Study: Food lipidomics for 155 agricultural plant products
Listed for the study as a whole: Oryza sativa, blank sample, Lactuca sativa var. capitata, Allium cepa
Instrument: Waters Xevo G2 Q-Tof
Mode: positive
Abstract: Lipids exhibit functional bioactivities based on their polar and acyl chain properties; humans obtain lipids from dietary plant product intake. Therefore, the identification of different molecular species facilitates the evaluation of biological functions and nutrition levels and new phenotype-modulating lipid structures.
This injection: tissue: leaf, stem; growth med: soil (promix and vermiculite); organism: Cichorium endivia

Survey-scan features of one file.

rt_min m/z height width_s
9.92 392.284 4.5e2 3
9.92 894.537 4.3e2 3
9.92 139.118 4.0e2 3
9.92 758.579 3.4e2 4
9.92 410.387 3.2e2 1
9.93 714.500 1.5e3 2
9.93 712.491 9.8e2 5
9.93 872.581 9.1e2 3
9.93 537.448 4.9e2 4
9.93 899.843 8.2e2 2
9.93 716.512 7.0e2 4
9.93 1035.884 4.6e2 2
9.93 901.842 4.0e2 3
9.93 932.864 3.2e2 3
9.94 1021.878 1.1e3 5
9.94 948.675 6.5e2 2
9.94 899.827 6.4e2 2
9.94 871.568 1.4e3 6
9.94 947.687 1.1e3 3
9.95 949.685 9.5e2 3
9.95 1464.051 4.9e2 4
9.95 861.821 4.3e2 2
9.95 409.383 1.2e3 2
9.95 950.672 5.2e2 3
9.95 392.292 4.6e2 1
9.95 536.423 4.4e2 2
9.95 690.720 6.0e2 2
9.96 948.700 5.5e2 2
9.96 695.466 4.9e2 2
9.96 958.878 5.3e2 7
9.96 171.151 3.3e2 1
9.97 149.931 1.1e3 6
9.97 169.135 7.3e2 4
9.97 947.676 6.2e2 2
9.97 1020.888 1.1e3 4
9.97 900.850 8.5e2 1
9.97 716.501 3.4e2 4
9.98 170.125 1.0e3 3
9.98 691.510 1.2e3 3
9.98 948.663 4.3e2 1
